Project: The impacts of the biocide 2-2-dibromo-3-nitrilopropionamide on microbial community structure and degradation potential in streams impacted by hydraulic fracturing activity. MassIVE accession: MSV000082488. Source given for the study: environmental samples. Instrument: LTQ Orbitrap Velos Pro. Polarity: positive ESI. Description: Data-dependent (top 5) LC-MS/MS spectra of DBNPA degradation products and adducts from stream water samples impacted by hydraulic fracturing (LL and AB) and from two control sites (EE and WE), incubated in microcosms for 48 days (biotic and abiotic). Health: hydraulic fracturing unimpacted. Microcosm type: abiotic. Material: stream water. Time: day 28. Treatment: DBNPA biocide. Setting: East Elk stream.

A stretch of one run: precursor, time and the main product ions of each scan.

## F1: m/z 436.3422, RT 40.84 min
strong (>30%): 226.1914 336.2280 337.2315 417.3224
medium (5-30%): 209.1649 210.1489 210.1682 227.1948 418.3251 436.3365
weak (<5%): 211.1522 228.1594 309.2534 326.2804 335.2440

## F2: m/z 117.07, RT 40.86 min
strong (>30%): 100.1120
medium (5-30%): 69.9120 83.9122 87.9498 90.9198 107.0667 108.9364
weak (<5%): 51.9943 75.9542

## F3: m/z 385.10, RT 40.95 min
strong (>30%): 234.1776 334.7275 335.2291 353.2069 368.0763
medium (5-30%): 193.1385 226.1438 302.1960 314.7120 367.0917 367.2221 376.2697
weak (<5%): 120.0237 184.1695 202.1074 240.1599 284.1855 315.2133 317.8806 335.7318 354.2461 356.0564

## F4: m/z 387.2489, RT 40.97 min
strong (>30%): 370.2418
medium (5-30%): 338.2155 356.2262
weak (<5%): 120.0236 355.2231 369.2388 371.2333

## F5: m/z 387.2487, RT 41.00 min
strong (>30%): 337.2120 355.2228 369.2381
medium (5-30%): 387.2488
weak (<5%): 210.1489 227.1754 228.1594 242.1751

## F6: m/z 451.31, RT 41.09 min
strong (>30%): 354.2387 428.7772
medium (5-30%): 433.3175
weak (<5%): 324.2643 337.2120 406.2486 432.3055

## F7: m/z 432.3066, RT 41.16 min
strong (>30%): 320.9193 322.9161 387.0904 414.0622 414.0777
medium (5-30%): 120.0235 208.9531 210.9503 318.9226 321.9229 386.0872 390.9761 414.1436 415.0660 423.3533
weak (<5%): 111.9681 128.0088 137.8324 144.8944 144.8972 203.0875 210.1451 230.2331 260.8909 304.8839 336.1043 344.4130 402.7204 409.0258 423.3105

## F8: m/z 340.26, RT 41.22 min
strong (>30%): 276.7277 331.2540
medium (5-30%): 210.1489 227.1754 228.1593 277.2294 322.0345 330.2463 330.7480 331.7559
weak (<5%): 266.7149 267.7226

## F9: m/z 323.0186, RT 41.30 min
strong (>30%): 304.0240 323.0185
medium (5-30%): 251.0339 295.0237 305.0275 305.2222

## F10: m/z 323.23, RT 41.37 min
strong (>30%): 295.0236 305.0275 305.2222
medium (5-30%): 251.0339 304.0241 323.2329
weak (<5%): 161.1326 178.1590 223.0388 226.1438 288.1957

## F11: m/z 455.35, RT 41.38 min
strong (>30%): 436.3365 437.3391 455.3495
medium (5-30%): 209.1649 210.1488 210.1682 226.1914 227.1949 336.2282 337.2315 338.2344 418.3256
weak (<5%): 211.1521 211.1718 419.3293 435.3327

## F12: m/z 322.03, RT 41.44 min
strong (>30%): 304.0240
medium (5-30%): 303.0401 322.0346
weak (<5%): 251.0339 295.0237

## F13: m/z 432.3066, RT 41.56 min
strong (>30%): 320.9192 322.9159
medium (5-30%): 120.0235 208.9529 210.9503 318.9198 321.9243 323.9194 336.2270 354.8942 388.0907 415.0647 423.8159
weak (<5%): 107.9871 108.1490 116.8509 173.8239 209.1653 225.1616 272.8484 287.2517 325.7247

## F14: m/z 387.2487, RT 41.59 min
strong (>30%): 337.2121 355.2229 369.2381
medium (5-30%): 387.2488
weak (<5%): 210.1489 227.1755 228.1594 242.1752 259.2016

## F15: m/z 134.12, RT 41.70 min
strong (>30%): 72.0807 116.1070
medium (5-30%): 120.0237
weak (<5%): 68.9880 95.9085 106.0074 121.8572

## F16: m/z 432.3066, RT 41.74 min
strong (>30%): 320.9193 322.9161 387.0906 414.0631 414.0773
medium (5-30%): 120.0239 208.9531 210.1481 210.9499 318.9225 321.9220 359.7854 386.0868 414.8747 415.0630 423.3159 423.8187
weak (<5%): 114.0065 121.1180 130.8569 155.1292 177.1184 221.1474 303.2844 330.8080 333.8412 337.2107 344.0165 360.3640 367.7452 375.0829 382.0950

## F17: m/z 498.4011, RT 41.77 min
strong (>30%): 481.3385 482.3224
medium (5-30%): 244.2020 336.2271 337.2118 354.2386 355.2222 372.2858 391.7435 454.3460 467.3232 481.3039
weak (<5%): 153.0010 173.1434 177.9593 183.8729 223.9506 224.9952 232.7958 256.1552 274.9798 298.2006 312.1584 317.7149 331.0519 353.8276 382.2339 404.8096 409.9736 449.4350 471.3515 481.1016 481.3769 482.0643

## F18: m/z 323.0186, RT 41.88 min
strong (>30%): 304.0240 323.0186
medium (5-30%): 251.0339 295.0237 305.0275
weak (<5%): 305.2222

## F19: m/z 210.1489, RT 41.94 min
strong (>30%): 111.0440 128.0706 182.1539 192.1383 210.1489
medium (5-30%): 100.0757 100.1120 112.0757 126.0914 140.0706 147.1168 164.1434
weak (<5%): 82.0650 142.0863 149.1325 166.1591 175.1117 193.1222

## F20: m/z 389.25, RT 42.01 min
strong (>30%): 371.2443
medium (5-30%): 339.2183 357.2287 369.2385 370.2420
weak (<5%): 337.2126 338.2157 355.2222 356.2261

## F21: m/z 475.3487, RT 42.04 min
strong (>30%): 387.2491 446.9279
medium (5-30%): 192.1756 244.8284 371.2849 407.2083 429.7642 447.9308 457.1036 458.7896 463.3375
weak (<5%): 145.9557 224.0651 245.1742 337.7781 399.4693 467.7401

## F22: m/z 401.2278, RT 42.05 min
strong (>30%): 383.2177
medium (5-30%): 245.1860 255.1703 259.2016 351.1915 369.2022 369.2383
weak (<5%): 223.1441 237.1597 241.1547 242.1388 256.1544 273.1809 339.2278

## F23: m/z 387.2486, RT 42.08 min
strong (>30%): 337.2120 355.2229 369.2382
medium (5-30%): 210.1489 227.1754 228.1594 356.2263 370.2415
weak (<5%): 242.1752 259.2017 338.2155

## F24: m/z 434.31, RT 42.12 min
strong (>30%): 226.1914 336.2281 417.3225
medium (5-30%): 209.1648 210.1489 326.2804 334.7276
weak (<5%): 182.1538 228.1594 309.2542 325.2964 335.2447 384.7372

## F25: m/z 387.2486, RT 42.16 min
strong (>30%): 337.2141 355.2250 369.2403
medium (5-30%): 210.1502 227.1768 228.1608 242.1766 370.2438 387.2511
weak (<5%): 259.2032

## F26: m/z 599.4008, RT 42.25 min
strong (>30%): 337.2144 563.3846 581.3948 582.3981 599.4050
medium (5-30%): 210.1503 338.2179 355.2252 356.2286 436.3199 453.3468 454.3298 564.3879
weak (<5%): 245.1877 336.2306 435.3361 471.3574 583.4005

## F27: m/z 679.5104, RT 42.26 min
strong (>30%): 661.5056 679.5151
medium (5-30%): 435.3359 452.3625 662.5090
weak (<5%): 209.1662 326.2823 336.2303 337.2144 436.3198 453.3461 562.3995 569.4785 643.4951 663.5132

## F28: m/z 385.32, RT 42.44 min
strong (>30%): 234.1776 334.7276 335.2292 353.2069 368.0764
medium (5-30%): 193.1382 226.1438 240.1596 284.1863 302.1974 314.7113 335.7306 357.0589 367.0917 367.2230 376.2701
weak (<5%): 96.9839 120.0236 184.1690 202.1076 208.1329 257.3199 293.8788 315.2139 317.8799 318.2160 335.1955 350.0650 376.7766

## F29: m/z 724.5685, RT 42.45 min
strong (>30%): 707.4697
medium (5-30%): 337.2122 498.3644 594.3885 608.4016 669.4549 681.4908 689.4594
weak (<5%): 336.2272 354.2388 355.2220 426.2613 449.3120 467.3219 563.3812 576.3734 580.4067 581.3918 583.4529 595.3705 596.3977 611.4861 612.3978 628.3909 663.4811 671.4476 680.4561 708.4496

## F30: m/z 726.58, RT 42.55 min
strong (>30%): 708.4729
medium (5-30%): 337.2124 499.3696 581.4114 609.4056 612.4846 681.4615 682.4939 690.4639
weak (<5%): 201.0954 214.2495 338.2188 343.6523 364.7958 373.1863 454.3208 582.3943 584.4611 595.3934 608.4007 637.4406 664.4830 670.4615 672.4471 705.8154 709.4603 716.8083

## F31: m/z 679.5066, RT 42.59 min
strong (>30%): 661.5027 679.5121
medium (5-30%): 336.2288 435.3340 452.3606 662.5061
weak (<5%): 209.1653 210.1493 326.2808 337.2129 436.3179 453.3438 561.4136 562.3969 563.4009 569.4760 643.4925 644.4961 663.5099

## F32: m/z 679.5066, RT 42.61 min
strong (>30%): 679.5125
medium (5-30%): 336.2291 435.3342 452.3608 661.5034 662.5067
weak (<5%): 209.1654 210.1494 226.1920 309.2544 326.2810 327.2845 335.2451 337.2133 337.2316 417.3235 436.3185 436.3359 437.3212 453.3443 453.3651 454.3476 471.3554 561.4139 562.3968 563.4011 569.4764 570.4797 643.4930 644.4965 663.5102

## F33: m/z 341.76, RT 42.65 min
strong (>30%): 210.1499 277.2307 277.7321 331.7572 332.2587
medium (5-30%): 211.1531 227.1765 228.1604 228.1799 276.7290 278.2333 332.7599
weak (<5%): 209.1660 212.1566 229.1637 268.2256 268.7272

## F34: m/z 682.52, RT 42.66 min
strong (>30%): 682.5240
medium (5-30%): 436.3392 437.3419 663.5116
weak (<5%): 209.1662 210.1501 210.1695 211.1535 226.1928 227.1962 326.2823 327.2859 328.2888 336.2303 337.2336 338.2363 418.3281 419.3316 435.3357 438.3253 452.3624 453.3664 454.3494 454.3699 455.3527 472.3602 473.3626 553.4808 554.4578 563.3970 564.4062 571.4848 645.5009 664.5147

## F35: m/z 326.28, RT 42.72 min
strong (>30%): 209.1649 210.1488 308.2695 326.2798
medium (5-30%): 182.1539 227.1754
weak (<5%): 100.1120 111.0440 128.0706 147.1168 192.1383 199.2169 309.2535

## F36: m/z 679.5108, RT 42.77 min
strong (>30%): 661.5062 679.5158
medium (5-30%): 336.2306 435.3363 452.3630 562.4000 643.4958 662.5096
weak (<5%): 209.1664 326.2826 337.2148 436.3202 453.3464 569.4789 663.5136

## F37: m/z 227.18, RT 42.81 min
strong (>30%): 209.1648
medium (5-30%): 100.1120 213.1779
weak (<5%): 117.1386 218.1700

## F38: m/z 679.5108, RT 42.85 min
strong (>30%): 679.5162
medium (5-30%): 336.2309 435.3367 452.3633 661.5070 662.5104
weak (<5%): 209.1666 210.1506 226.1932 309.2561 326.2828 327.2864 335.2470 337.2151 337.2329 417.3260 436.3208 436.3376 437.3236 453.3466 453.3676 454.3501 471.3582 561.4170 562.4001 563.4042 569.4795 570.4828 643.4965 644.5001 663.5141

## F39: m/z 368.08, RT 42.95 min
strong (>30%): 350.0659 358.2136
medium (5-30%): 245.1298 358.7152 359.2144
weak (<5%): 209.1649 322.0345 349.2085 349.7099

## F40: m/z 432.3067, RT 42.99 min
strong (>30%): 320.9192 322.9159 387.0903 414.0793
medium (5-30%): 120.0237 208.9531 210.9501 318.9221 319.9273 321.9231 386.0884 423.8078
weak (<5%): 162.9687 165.1752 185.0593 203.9297 206.9781 209.1652 220.0561 271.0829 277.0810 288.1608 310.3814 314.0073 324.2705 331.8014 342.9008 378.2689 415.0655 422.7045
